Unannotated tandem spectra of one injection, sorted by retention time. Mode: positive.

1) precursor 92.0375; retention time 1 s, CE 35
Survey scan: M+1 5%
52.019 -- 100
55.999 -- 4
56.971 -- 4
61.956 -- 4
65.027 -- 20
66.022 -- 6
71.932 -- 4
72.932 -- 4
76.018 -- 5
92.037 -- 6

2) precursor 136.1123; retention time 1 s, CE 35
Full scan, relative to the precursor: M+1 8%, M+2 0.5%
121.089 -- 2
136.112 -- 100

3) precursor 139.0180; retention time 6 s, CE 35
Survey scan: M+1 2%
50.973 -- 16
53.042 -- 16
56.966 -- 100
97.943 -- 21
111.056 -- 26
117.021 -- 17
117.937 -- 17
119.957 -- 17
121.040 -- 48

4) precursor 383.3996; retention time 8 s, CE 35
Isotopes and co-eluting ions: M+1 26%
67.001 -- 9
101.095 -- 12
128.954 -- 73
165.138 -- 17
193.134 -- 100
226.846 -- 13
230.780 -- 12
243.207 -- 13
313.175 -- 30
380.950 -- 12

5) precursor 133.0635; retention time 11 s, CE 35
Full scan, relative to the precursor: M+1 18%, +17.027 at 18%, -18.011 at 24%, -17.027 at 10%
53.933 -- 53
72.082 -- 85
81.048 -- 57
88.022 -- 100
99.883 -- 57
105.071 -- 55
109.949 -- 65
133.064 -- 84

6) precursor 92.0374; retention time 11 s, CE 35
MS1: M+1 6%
52.019 -- 100
65.027 -- 19
77.898 -- 9
86.112 -- 7
92.038 -- 15

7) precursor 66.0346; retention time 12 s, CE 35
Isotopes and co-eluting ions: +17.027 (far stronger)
50.108 -- 3
51.333 -- 2
55.962 -- 3
60.952 -- 3
62.998 -- 2
64.363 -- 3
66.035 -- 100

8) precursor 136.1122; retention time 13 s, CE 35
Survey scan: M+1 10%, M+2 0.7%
121.089 -- 2
136.112 -- 100

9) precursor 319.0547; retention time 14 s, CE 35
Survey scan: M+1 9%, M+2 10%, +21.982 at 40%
74.967 -- 3
86.977 -- 3
104.126 -- 3
112.074 -- 7
128.954 -- 14
144.993 -- 28
226.861 -- 6
234.077 -- 100

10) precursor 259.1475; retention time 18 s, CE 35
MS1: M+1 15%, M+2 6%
57.071 -- 40
58.040 -- 25
104.985 -- 30
161.133 -- 31
173.133 -- 32
175.112 -- 38
189.164 -- 31
203.179 -- 32
213.165 -- 38
217.160 -- 100
231.174 -- 62
239.254 -- 28
240.963 -- 34
247.789 -- 34

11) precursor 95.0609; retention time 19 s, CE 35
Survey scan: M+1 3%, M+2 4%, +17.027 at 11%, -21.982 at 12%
50.015 -- 4
53.998 -- 9
54.035 -- 17
67.055 -- 12
68.050 -- 11
72.029 -- 9
77.993 -- 5
95.061 -- 100

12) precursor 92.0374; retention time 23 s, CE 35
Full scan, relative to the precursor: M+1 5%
52.019 -- 100
59.976 -- 7
65.027 -- 22
92.037 -- 17

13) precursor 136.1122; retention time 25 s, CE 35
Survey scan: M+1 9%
121.089 -- 2
136.112 -- 100

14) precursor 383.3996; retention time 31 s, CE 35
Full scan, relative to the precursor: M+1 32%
62.982 -- 17
81.071 -- 16
94.971 -- 17
113.857 -- 14
128.954 -- 70
158.005 -- 14
193.133 -- 100
196.169 -- 17
198.912 -- 16
202.018 -- 16
219.012 -- 65
292.055 -- 16
313.176 -- 25
365.207 -- 22

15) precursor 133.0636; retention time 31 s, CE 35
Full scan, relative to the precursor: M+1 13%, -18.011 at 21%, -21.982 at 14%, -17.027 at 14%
57.976 -- 79
58.221 -- 87
69.122 -- 85
72.082 -- 95
74.669 -- 100
75.547 -- 83
75.694 -- 79
81.280 -- 88
97.573 -- 86
126.517 -- 79
127.818 -- 84
128.210 -- 84

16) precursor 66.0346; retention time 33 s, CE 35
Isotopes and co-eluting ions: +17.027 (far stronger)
54.693 -- 3
66.035 -- 100

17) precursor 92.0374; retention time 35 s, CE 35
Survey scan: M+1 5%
52.019 -- 100
64.900 -- 8
65.027 -- 19
68.983 -- 8
92.037 -- 24

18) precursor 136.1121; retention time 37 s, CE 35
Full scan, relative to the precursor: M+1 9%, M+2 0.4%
121.089 -- 2
136.112 -- 100

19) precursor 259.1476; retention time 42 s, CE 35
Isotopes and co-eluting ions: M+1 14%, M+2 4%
57.071 -- 54
93.012 -- 24
117.140 -- 25
129.143 -- 22
147.117 -- 27
151.819 -- 24
187.867 -- 22
213.164 -- 33
217.159 -- 100
231.174 -- 39
237.752 -- 28

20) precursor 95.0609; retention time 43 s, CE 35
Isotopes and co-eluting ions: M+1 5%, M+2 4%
53.998 -- 9
54.035 -- 16
67.055 -- 13
68.050 -- 13
72.029 -- 11
77.993 -- 7
95.061 -- 100

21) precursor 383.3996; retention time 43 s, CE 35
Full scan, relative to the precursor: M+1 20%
110.067 -- 9
118.095 -- 10
121.077 -- 10
128.954 -- 58
140.815 -- 10
193.133 -- 67
214.074 -- 100
214.087 -- 75
280.690 -- 11
313.176 -- 19

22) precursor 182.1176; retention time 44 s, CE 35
120.006 -- 6
135.992 -- 16
182.118 -- 100

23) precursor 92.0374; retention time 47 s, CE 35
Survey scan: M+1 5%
52.019 -- 100
62.886 -- 7
65.027 -- 14
66.022 -- 8
69.936 -- 6
78.058 -- 11
87.965 -- 7
92.037 -- 23

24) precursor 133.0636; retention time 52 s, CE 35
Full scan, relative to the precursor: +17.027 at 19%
50.042 -- 67
60.016 -- 73
70.982 -- 100
72.082 -- 91
74.033 -- 75

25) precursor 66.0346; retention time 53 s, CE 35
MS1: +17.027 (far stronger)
50.333 -- 2
52.153 -- 3
54.133 -- 2
59.679 -- 2
60.507 -- 2
61.239 -- 3
66.035 -- 100

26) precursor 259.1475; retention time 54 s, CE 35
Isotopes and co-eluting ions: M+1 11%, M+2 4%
53.039 -- 28
57.071 -- 36
65.066 -- 27
133.102 -- 38
161.096 -- 32
189.163 -- 37
199.149 -- 34
203.179 -- 33
217.159 -- 100
219.101 -- 95
219.114 -- 55
231.175 -- 56

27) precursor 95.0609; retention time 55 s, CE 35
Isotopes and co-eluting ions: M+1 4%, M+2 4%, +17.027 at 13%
52.021 -- 4
52.061 -- 4
53.998 -- 11
54.035 -- 25
67.055 -- 10
68.050 -- 9
89.098 -- 4
95.061 -- 100

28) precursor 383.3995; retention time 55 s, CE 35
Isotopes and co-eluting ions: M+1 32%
57.075 -- 12
58.938 -- 12
75.095 -- 12
108.956 -- 12
128.954 -- 77
154.940 -- 16
160.042 -- 13
193.134 -- 100
206.191 -- 15
213.196 -- 19
218.942 -- 17
218.951 -- 66
256.948 -- 14
313.176 -- 25
332.182 -- 16
377.152 -- 14

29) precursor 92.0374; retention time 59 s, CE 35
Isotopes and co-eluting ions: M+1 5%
52.019 -- 100
61.007 -- 7
65.027 -- 13
66.022 -- 15
92.037 -- 11

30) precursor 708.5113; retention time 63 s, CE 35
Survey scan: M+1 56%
57.071 -- 15
60.045 -- 7
78.947 -- 7
97.858 -- 8
212.253 -- 8
327.078 -- 47
328.336 -- 8
342.752 -- 7
343.249 -- 8
358.870 -- 8
383.140 -- 29
439.204 -- 44
495.266 -- 100
500.916 -- 7
546.567 -- 8
551.327 -- 25
572.751 -- 9
607.394 -- 36
663.455 -- 74

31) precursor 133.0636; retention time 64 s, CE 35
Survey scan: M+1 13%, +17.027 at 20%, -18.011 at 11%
72.082 -- 100
74.958 -- 60
76.023 -- 51
105.070 -- 89
109.949 -- 68
112.002 -- 54
133.063 -- 92

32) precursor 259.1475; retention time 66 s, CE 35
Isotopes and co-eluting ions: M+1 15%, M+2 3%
57.071 -- 37
62.946 -- 37
161.096 -- 31
173.133 -- 69
175.112 -- 52
189.164 -- 70
213.164 -- 51
217.159 -- 100
231.174 -- 68
235.192 -- 39

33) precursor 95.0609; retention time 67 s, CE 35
53.998 -- 11
54.035 -- 26
67.055 -- 11
68.050 -- 12
71.069 -- 4
82.103 -- 4
92.923 -- 4
95.061 -- 100

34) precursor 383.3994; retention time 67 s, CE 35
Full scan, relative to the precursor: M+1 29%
61.956 -- 15
70.903 -- 20
74.045 -- 21
92.887 -- 19
121.029 -- 18
128.954 -- 93
131.901 -- 22
159.999 -- 19
193.134 -- 100
220.978 -- 46
240.802 -- 17
262.032 -- 18
313.176 -- 48

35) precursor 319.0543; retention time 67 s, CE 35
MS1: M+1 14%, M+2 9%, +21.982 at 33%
58.888 -- 3
62.092 -- 3
67.055 -- 3
98.008 -- 3
107.967 -- 3
112.074 -- 6
115.944 -- 3
128.954 -- 16
144.993 -- 36
158.934 -- 3
183.153 -- 3
225.950 -- 4
226.059 -- 3
234.077 -- 100
234.275 -- 3
278.328 -- 3
317.073 -- 3

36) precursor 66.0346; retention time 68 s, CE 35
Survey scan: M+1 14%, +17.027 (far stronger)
50.806 -- 2
56.435 -- 2
56.868 -- 2
61.843 -- 2
62.928 -- 2
66.035 -- 100

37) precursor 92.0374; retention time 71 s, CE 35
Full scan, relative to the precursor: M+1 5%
52.019 -- 100
65.027 -- 26
66.022 -- 9
80.999 -- 7
92.037 -- 16

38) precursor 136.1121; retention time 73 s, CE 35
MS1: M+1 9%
121.089 -- 2
136.112 -- 100

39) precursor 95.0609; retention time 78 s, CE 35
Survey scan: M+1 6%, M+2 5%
53.998 -- 12
54.035 -- 24
67.055 -- 10
68.050 -- 7
72.029 -- 3
95.061 -- 100

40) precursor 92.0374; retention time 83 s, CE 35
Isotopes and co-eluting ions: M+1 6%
52.019 -- 100
65.027 -- 11
66.022 -- 9
92.038 -- 13

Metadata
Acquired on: Q Exactive
Run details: dose: 90 nM; treatment: 13C7,15N-labelled homarine; latitude and longitude as deposited: 48.15 N, 123.01 W; time: 6 hours; setting: Puget Sound seawater, 8 m depth, summer; material: marine particulate matter on filter; method: HILIC positive mode DDA
Title: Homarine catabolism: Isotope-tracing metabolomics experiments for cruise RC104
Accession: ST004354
